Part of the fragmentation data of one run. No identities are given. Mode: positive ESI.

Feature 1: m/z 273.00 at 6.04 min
93.0692	15
123.9991	26
199.0807	44
210.0735	85
228.0730	59
228.0863	100

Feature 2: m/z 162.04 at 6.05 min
72.0435	7
73.0275	100
97.9676	4
116.0714	48

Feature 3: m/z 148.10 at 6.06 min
65.0382	20
92.0466	47
102.9473	100
103.0562	50

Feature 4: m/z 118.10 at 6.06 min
55.9342	7
56.9433	3
58.0648	100
59.0725	22
71.9277	16
72.9368	49
76.9231	1
76.9324	2
89.9394	13
89.9480	3
91.0546	2

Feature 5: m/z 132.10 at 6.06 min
55.9350	24
62.9289	29
71.9232	6
71.9328	10
72.9357	56
73.9357	17
86.0946	6
89.9460	9
90.9020	100
90.9331	3
90.9416	9
103.9538	5
113.9563	7
117.0572	2

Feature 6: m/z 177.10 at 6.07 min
55.9391	24
72.9361	81
91.0533	19
93.0293	9
94.8989	51
117.9324	49
118.0834	28
121.0313	14
135.0820	8
147.0369	32
149.0216	100
158.9536	25

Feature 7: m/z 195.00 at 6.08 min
135.0459	11
149.0670	22
149.0894	100
167.0830	35
177.0848	36

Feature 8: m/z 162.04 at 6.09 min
60.0834	5
70.0653	24
70.0756	4
73.0274	100
103.0321	9
116.0715	31

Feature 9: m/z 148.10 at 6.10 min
55.9353	39
61.9261	90
65.0396	42
84.0475	32
130.0265	100
130.0643	40

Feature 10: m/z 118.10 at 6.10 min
55.9338	18
55.9437	2
56.9422	4
58.0649	100
59.0734	32
59.9311	2
71.9287	28
72.0794	4
72.9373	65
76.9324	3
89.9410	13
89.9471	2

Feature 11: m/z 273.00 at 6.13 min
159.0863	100
201.1150	28

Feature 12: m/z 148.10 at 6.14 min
51.0235	43
120.0787	100

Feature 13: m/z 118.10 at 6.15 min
55.9343	9
55.9394	1
56.0499	4
58.0655	100
58.8934	2
58.9444	2
59.0730	28
71.9284	20
72.9375	50
76.9265	2
89.9391	11

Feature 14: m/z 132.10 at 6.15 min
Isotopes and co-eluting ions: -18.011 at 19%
55.9355	21
56.9347	3
62.9288	17
71.9290	14
72.9366	34
73.9347	18
73.9403	9
86.0954	64
89.9380	10
89.9417	3
90.9030	100
90.9415	31
101.9411	5
113.9581	10
117.0536	4
132.0970	16

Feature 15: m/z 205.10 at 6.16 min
81.0384	7
91.0528	11
118.0621	29
118.0729	6
130.9236	32
144.0764	10
146.0585	97
149.0336	3
158.9279	7
171.9597	15
188.0676	100

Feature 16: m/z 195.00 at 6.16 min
51.0214	12
77.0352	21
79.0561	33
91.0587	43
104.0577	42
106.0666	25
109.0655	17
120.0513	27
120.0818	63
121.0307	9
121.0825	100
131.0878	9
133.0750	9
133.0962	28
135.1142	66
149.0921	70
163.0760	21
177.0890	16

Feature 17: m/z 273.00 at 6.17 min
96.9805	12
113.9603	26
129.0658	14
140.0117	65
161.0257	31
164.8627	16
164.8772	16
182.0777	66
185.1005	50
188.0369	33
188.0422	100
227.0308	55
227.0585	18
232.0285	19

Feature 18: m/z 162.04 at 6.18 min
70.0660	10
73.0286	100
89.0414	5
98.9654	8
116.0697	37
134.0721	7
144.0635	5

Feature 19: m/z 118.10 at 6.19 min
55.9337	9
56.0497	3
56.9406	1
58.0647	100
59.0720	26
59.9327	4
71.9296	26
72.9360	49
76.9319	12
89.9381	9
89.9442	10

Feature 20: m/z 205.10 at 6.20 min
73.0277	19
115.0515	47
118.0669	55
132.0766	100
146.0592	39
149.0195	9

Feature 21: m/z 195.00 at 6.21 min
77.0391	14
78.0427	11
79.0543	8
81.0719	3
91.0533	4
93.0717	8
103.0564	13
104.0561	28
106.0738	5
120.0788	26
121.0839	100
131.0722	3
132.0501	4
135.0770	5
135.1196	16
137.0570	3
149.0753	23
149.0939	8
163.0757	3
167.0920	4
177.0796	3
177.0931	5

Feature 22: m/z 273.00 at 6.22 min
83.9734	12
96.9833	10
113.9707	4
151.0728	4
159.0083	9
167.0017	9
183.0396	2
185.9813	9
188.0390	100
201.1024	10
232.0211	4
232.0305	8
237.1141	5

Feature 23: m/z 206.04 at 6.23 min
73.0283	21
91.0566	48
118.0622	41
127.9598	43
148.9885	46
176.0041	100

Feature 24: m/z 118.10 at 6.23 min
55.9340	9
56.9403	3
58.0650	100
59.0724	24
59.9320	3
71.9288	24
72.9376	36
76.9301	2
89.9401	8
100.9410	3

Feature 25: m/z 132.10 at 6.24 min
55.9344	21
62.9268	16
69.0684	5
71.9292	16
72.9350	63
73.9387	13
86.0958	100
89.9287	4
89.9381	4
90.9044	66
90.9353	6
90.9432	6
103.9555	7
121.0623	5
132.1038	16

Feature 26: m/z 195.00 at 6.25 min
51.0228	5
55.9351	2
77.0356	18
78.0424	14
79.0511	8
103.0558	18
104.0568	20
108.0497	2
120.0801	39
121.0623	12
121.0842	100
135.0499	23
135.1163	8
149.0906	8
167.0850	4

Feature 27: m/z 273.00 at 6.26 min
113.9925	7
157.9912	16
159.0041	16
185.0503	25
188.0411	85
195.0329	17
213.0267	100
214.0002	46
231.0166	28
232.0269	47
232.0422	19
232.0723	66
235.0330	29

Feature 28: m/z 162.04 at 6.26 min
70.0632	7
73.0282	100
82.0204	7
89.0376	6
91.0507	6
116.0664	30
126.9688	2
144.0756	10

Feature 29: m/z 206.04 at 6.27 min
146.0639	32
160.0412	100

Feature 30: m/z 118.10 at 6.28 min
55.9348	11
58.0658	100
59.0732	39
59.9330	2
71.9295	36
72.0843	4
72.9364	48
76.9321	4
80.9989	6
89.9334	3
89.9415	16

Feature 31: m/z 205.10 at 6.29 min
118.0637	55
146.0532	93
159.0080	46
170.0597	14
177.0727	19
188.0708	100

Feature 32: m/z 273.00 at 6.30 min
82.0332	16
96.9548	17
98.9736	9
99.9767	13
111.9740	9
113.9950	9
118.0606	10
136.9795	10
141.1014	16
156.9797	89
157.0856	8
157.9820	52
158.9993	79
184.0190	18
186.0082	36
195.0254	9
195.0368	18
213.0069	16
213.0453	83
214.0061	100
231.2916	7
232.0168	97

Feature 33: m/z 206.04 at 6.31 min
73.0277	100
119.0703	73
179.0042	67
188.0863	92

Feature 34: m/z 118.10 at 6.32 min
55.9322	9
55.9383	3
56.9398	2
57.8885	7
57.9357	4
58.0644	100
59.0715	35
59.9290	2
71.9278	24
72.0822	4
72.9351	53
76.9325	1
89.9406	7

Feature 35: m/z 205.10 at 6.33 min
79.0523	6
86.0049	6
94.0551	7
118.0666	8
131.0675	8
131.9903	36
132.0069	6
132.0829	26
133.9083	4
145.0208	44
146.0578	43
149.0249	30
159.0017	13
170.0612	14
177.9984	100
188.0698	5

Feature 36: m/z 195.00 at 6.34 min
56.9657	27
70.0632	8
77.0403	48
79.0520	20
91.0544	35
93.0738	35
105.0715	9
135.0115	32
135.1190	21
139.0099	11
149.0848	100
163.0788	93

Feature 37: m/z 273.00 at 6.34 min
84.0814	47
95.0867	11
96.9574	22
156.9720	14
157.0224	57
164.8690	59
170.9644	15
213.0209	50
214.0076	100
216.1017	50
231.0310	35

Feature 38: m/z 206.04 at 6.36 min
73.0318	47
146.8926	100
178.9973	74

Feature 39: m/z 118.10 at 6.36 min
55.0527	2
55.9335	21
56.9412	2
57.0566	3
58.0648	100
59.0729	28
71.9285	34
72.9358	57
76.9318	6
89.9383	24

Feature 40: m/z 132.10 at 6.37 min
55.9332	16
56.9338	2
62.9278	15
64.0189	17
71.9291	9
72.9280	5
72.9370	32
73.9371	25
86.0958	2
89.9388	27
90.9015	100
91.0559	2
103.9567	20
113.9615	17

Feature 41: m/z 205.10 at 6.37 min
86.0094	36
91.0491	18
93.0412	6
98.9530	19
117.0586	21
118.0649	14
130.9230	33
131.9898	92
142.0661	15
145.0175	23
146.0548	43
158.9988	16
159.0079	41
159.0567	24
178.0015	100
188.0664	40

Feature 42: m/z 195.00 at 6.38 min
78.0482	2
89.0372	44
91.0520	10
107.0495	4
108.0607	26
117.0310	31
121.0794	5
130.0584	9
134.0367	32
135.0466	26
135.0798	20
136.0499	9
145.0265	87
147.0453	6
149.0621	9
149.0682	32
162.0256	3
163.0743	13
167.0801	6
177.0545	100

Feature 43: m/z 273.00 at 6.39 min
69.0342	100

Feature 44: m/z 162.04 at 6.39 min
55.9329	4
63.0210	1
70.0620	8
73.0278	91
89.0377	44
92.0447	5
94.0647	3
99.0247	2
99.9787	7
116.0521	39
116.0725	35
120.0403	6
126.0367	6
133.0660	8
134.0594	4
144.0444	100
144.0621	18

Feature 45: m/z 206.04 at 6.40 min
73.0261	53
114.0883	44
146.0259	100
146.0604	25

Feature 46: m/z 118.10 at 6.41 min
55.9347	21
58.0645	100
59.0731	36
71.9289	29
72.0820	2
72.9376	72
72.9628	2
76.9249	4
76.9344	2
89.9402	23

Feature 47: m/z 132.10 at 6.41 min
55.9345	6
56.9355	7
61.9277	4
62.9318	19
71.9309	26
72.9358	41
73.9379	23
86.0946	5
89.9412	18
90.9035	100
90.9382	14

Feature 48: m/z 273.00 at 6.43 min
56.9403	8
164.8704	100
213.0480	73
254.8626	36
255.1275	89

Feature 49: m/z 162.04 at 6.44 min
55.9371	2
70.0643	5
70.0708	4
73.0272	100
75.0233	7
98.9572	7
102.0940	4
102.9387	4
114.0866	12
116.0707	27
144.0430	3
144.0519	17
144.0659	3
146.0977	8

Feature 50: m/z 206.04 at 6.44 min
103.0527	29
117.0594	9
118.0626	4
118.0718	4
120.0835	14
131.0466	31
131.0721	35
133.0877	5
142.0669	15
160.0734	100
160.1092	16
188.1053	11

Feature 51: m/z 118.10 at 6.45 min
55.0522	4
55.9339	14
58.0646	100
59.0733	21
59.9282	3
71.9295	24
72.0795	3
72.9353	47
76.9355	4
89.9369	7
89.9445	2
100.9406	3

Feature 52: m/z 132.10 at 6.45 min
55.9328	16
56.9352	7
62.9291	11
62.9823	4
71.9282	3
72.9339	51
73.9341	12
86.0938	31
90.9004	100
90.9380	21
113.9529	15
115.0536	12

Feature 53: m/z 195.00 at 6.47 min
67.0531	13
85.0271	14
163.0756	100
177.0846	10
192.8882	44

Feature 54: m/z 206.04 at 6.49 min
78.0412	6
103.0590	7
104.0573	9
105.0643	9
115.0534	11
116.0525	11
117.0595	18
118.0624	30
119.0704	18
120.0786	10
130.0687	15
131.0675	36
132.0513	17
132.0813	48
133.0831	100
142.0644	10
147.0609	10
151.0946	7
160.0725	34
160.0914	60
179.0843	16
188.0704	23

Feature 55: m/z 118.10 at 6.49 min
55.0560	2
55.9344	14
56.9415	2
57.8882	4
58.0648	100
59.0725	40
71.9298	30
72.9369	63
76.9308	4
89.9381	21
91.0531	7

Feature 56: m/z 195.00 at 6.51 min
55.9341	5
149.0760	23
149.0938	23
163.0710	100

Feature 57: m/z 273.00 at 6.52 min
109.9800	4
120.9734	47
125.0001	5
126.9838	5
148.9657	3
148.9769	9
152.9996	28
168.9908	6
169.9930	9
171.0037	14
176.9677	11
176.9835	6
178.9767	5
184.9910	8
196.9873	100
199.0046	7
211.0394	9
214.9982	91
224.9925	7
229.0576	5
254.8647	4
255.0277	13

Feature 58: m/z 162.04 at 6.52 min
70.0655	4
70.0762	1
73.0281	100
99.9716	7
116.0716	25
144.0678	2
144.0796	2

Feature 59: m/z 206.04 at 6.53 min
79.0520	4
80.0564	6
91.0539	5
92.0577	7
103.0534	8
104.0566	15
106.0729	8
115.0549	5
116.0573	7
117.0573	8
118.0604	24
119.0672	13
120.0771	11
121.0829	9
130.0634	11
131.0661	35
132.0803	31
133.0833	100
147.0630	6
160.0939	27
179.0890	20
189.0739	6

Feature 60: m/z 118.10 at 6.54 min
55.9334	21
56.0501	4
58.0643	100
59.0719	31
59.9295	3
65.0326	4
65.0374	1
71.9275	25
72.0781	4
72.9364	83
76.9307	9
89.9384	23
91.0476	5
91.0540	22

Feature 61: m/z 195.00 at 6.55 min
67.0503	38
69.0689	13
77.0359	27
79.0523	14
91.0573	7
93.0693	15
121.0997	34
131.0836	18
149.0948	100
153.9036	19
163.0694	30
167.1030	10
177.0942	10

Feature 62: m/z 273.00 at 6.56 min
96.9643	15
115.9754	11
120.9756	35
125.0028	13
132.9678	12
133.0936	8
148.9809	31
153.0005	43
164.8707	9
168.9969	7
170.0077	7
171.0006	7
171.0137	22
176.9749	7
178.9778	13
196.9877	75
205.0837	17
211.0379	7
214.9985	100
229.0486	15
233.0143	15
255.0333	8

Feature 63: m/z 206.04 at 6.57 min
79.0534	7
80.0570	10
91.0509	6
103.0548	8
104.0563	12
105.0724	8
106.0722	12
116.0596	16
117.0555	9
118.0620	28
119.0702	27
120.0746	17
130.0699	13
131.0684	56
132.0519	16
132.0791	36
133.0821	100
159.0861	5
160.0921	17
160.1168	10
179.0840	16
179.0974	17

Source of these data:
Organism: Mus musculus
Acquired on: ABI Sciex 5600 TripleTOF
Treatment: none (chow diet)
Material: serum
Genotype: wild type
Sample: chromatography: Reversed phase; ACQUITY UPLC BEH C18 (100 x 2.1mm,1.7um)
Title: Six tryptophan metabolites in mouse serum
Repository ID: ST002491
